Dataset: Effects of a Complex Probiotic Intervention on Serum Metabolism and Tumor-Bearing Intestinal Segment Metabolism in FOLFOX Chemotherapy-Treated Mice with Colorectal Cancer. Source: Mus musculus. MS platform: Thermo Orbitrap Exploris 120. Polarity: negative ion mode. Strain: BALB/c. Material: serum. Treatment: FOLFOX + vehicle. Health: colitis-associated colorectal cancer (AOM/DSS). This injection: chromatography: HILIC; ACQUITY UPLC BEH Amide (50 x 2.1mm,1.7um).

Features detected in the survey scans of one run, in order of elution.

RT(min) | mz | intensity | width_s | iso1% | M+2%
1.84 | 612.259 | 6.7e5 | 4 | - | -
1.84 | 216.123 | 6.4e5 | 4 | - | -
1.84 | 614.395 | 6.1e5 | 5 | - | -
1.84 | 622.370 | 5.5e5 | 5 | 46 | -
1.84 | 1099.693 | 5.5e5 | 4 | - | -
1.84 | 217.061 | 4.0e5 | 7 | - | -
1.84 | 630.228 | 3.1e5 | 3 | - | -
1.84 | 662.360 | 3.1e5 | 5 | - | -
1.84 | 641.415 | 3.0e5 | 5 | - | -
1.84 | 889.697 | 2.8e5 | 5 | - | -
1.84 | 571.335 | 2.7e5 | 4 | - | -
1.84 | 608.354 | 2.6e5 | 3 | - | -
1.84 | 639.278 | 2.4e5 | 3 | - | -
1.84 | 656.308 | 2.4e5 | 3 | - | -
1.84 | 665.381 | 2.4e5 | 3 | - | -
1.84 | 740.361 | 2.3e5 | 5 | - | -
1.84 | 321.073 | 2.1e5 | 6 | - | -
1.84 | 541.326 | 1.8e5 | 6 | - | -
1.85 | 504.308 | 1.9e6 | 4 | 26 | -
1.85 | 588.258 | 7.8e5 | 3 | - | -
1.85 | 201.025 | 7.0e5 | 10 | - | -
1.85 | 262.059 | 6.0e5 | 4 | - | -
1.85 | 606.230 | 4.8e5 | 3 | - | -
1.85 | 676.321 | 4.6e5 | 3 | - | -
1.85 | 636.303 | 4.6e5 | 4 | 41 | -
1.85 | 235.973 | 3.3e5 | 11 | - | -
1.85 | 116.972 | 3.1e5 | 11 | - | -
1.85 | 652.278 | 2.9e5 | 3 | - | -
1.85 | 297.242 | 2.5e5 | 11 | - | -
1.85 | 227.201 | 2.4e5 | 11 | - | -
1.85 | 262.092 | 2.4e5 | 12 | - | -
1.85 | 172.957 | 2.0e5 | 5 | - | -
1.85 | 570.337 | 1.9e5 | 4 | - | -
1.85 | 295.227 | 1.8e5 | 10 | - | -
1.86 | 1073.684 | 2.0e6 | 3 | 61 | 38
1.86 | 636.347 | 1.4e6 | 4 | 33 | -
1.86 | 1019.606 | 1.1e6 | 4 | 50 | 24
1.86 | 151.006 | 1.1e6 | 3 | - | -
1.86 | 226.082 | 9.9e5 | 4 | - | -
1.86 | 660.347 | 9.2e5 | 4 | 37 | -
1.86 | 138.055 | 8.6e5 | 3 | - | -
1.86 | 156.990 | 7.8e5 | 13 | - | -
1.86 | 612.302 | 7.8e5 | 4 | 30 | -
1.86 | 652.321 | 6.7e5 | 3 | 30 | -
1.86 | 659.511 | 5.3e5 | 4 | 40 | -
1.86 | 161.081 | 5.0e5 | 3 | - | -
1.86 | 604.233 | 4.8e5 | 3 | - | -
1.86 | 576.330 | 4.5e5 | 4 | - | -
1.86 | 628.278 | 4.4e5 | 3 | - | -
1.86 | 1043.606 | 4.2e5 | 4 | 84 | -
1.86 | 286.103 | 4.1e5 | 4 | - | -
1.86 | 615.278 | 4.0e5 | 3 | - | -
1.86 | 757.388 | 3.9e5 | 3 | - | -
1.86 | 636.419 | 3.9e5 | 3 | - | -
1.86 | 327.232 | 3.5e5 | 11 | - | -
1.86 | 537.329 | 3.0e5 | 3 | - | -
1.86 | 269.247 | 2.8e5 | 11 | - | -
1.86 | 781.433 | 2.7e5 | 3 | - | -
1.86 | 494.323 | 2.6e5 | 4 | - | -
1.86 | 564.329 | 1.9e5 | 3 | - | -
1.86 | 197.092 | 1.7e5 | 5 | - | -
1.86 | 112.051 | 1.6e5 | 8 | - | -
1.87 | 1049.681 | 1.7e6 | 3 | 62 | -
1.87 | 1098.626 | 1.4e6 | 4 | 79 | 55
1.87 | 231.076 | 8.8e5 | 3 | - | -
1.87 | 598.370 | 8.4e5 | 5 | - | -
1.87 | 1145.677 | 8.3e5 | 3 | 69 | -
1.87 | 1124.638 | 7.5e5 | 3 | - | -
1.87 | 995.607 | 6.3e5 | 3 | 51 | -
1.87 | 155.001 | 5.8e5 | 9 | - | -
1.87 | 1123.631 | 5.2e5 | 3 | - | -
1.87 | 528.284 | 3.3e5 | 4 | - | -
1.87 | 613.383 | 2.8e5 | 4 | - | -
1.87 | 712.332 | 2.7e5 | 3 | - | -
1.87 | 600.376 | 1.9e5 | 3 | - | -
1.87 | 624.424 | 1.8e5 | 3 | - | -
1.88 | 552.307 | 1.4e6 | 4 | 36 | -
1.88 | 572.348 | 1.3e6 | 3 | 26 | -
1.88 | 248.095 | 1.0e6 | 4 | - | -
1.88 | 708.347 | 8.2e5 | 3 | - | -
1.88 | 1073.624 | 7.9e5 | 5 | - | -
1.88 | 156.066 | 7.2e5 | 3 | - | -
1.88 | 630.373 | 6.9e5 | 3 | 33 | -
1.88 | 214.107 | 6.1e5 | 10 | - | -
1.88 | 540.328 | 5.2e5 | 4 | - | -
1.88 | 724.321 | 4.6e5 | 3 | - | -
1.88 | 179.988 | 4.0e5 | 14 | - | -
1.88 | 670.369 | 3.4e5 | 3 | - | -
1.88 | 80.965 | 3.2e5 | 3 | - | -
1.88 | 450.298 | 2.6e5 | 3 | - | -
1.88 | 297.206 | 2.0e5 | 5 | - | -
1.88 | 611.369 | 1.7e5 | 4 | - | -
1.90 | 869.550 | 1.7e6 | 3 | - | -
1.90 | 528.307 | 1.7e6 | 5 | - | -
1.90 | 777.572 | 1.1e6 | 3 | 43 | -
1.90 | 1098.687 | 6.8e5 | 4 | - | -
1.90 | 460.282 | 5.8e5 | 3 | - | -
1.90 | 594.375 | 5.2e5 | 3 | - | -
1.90 | 123.902 | 4.5e5 | 21 | - | -
1.90 | 106.041 | 3.9e5 | 9 | - | -
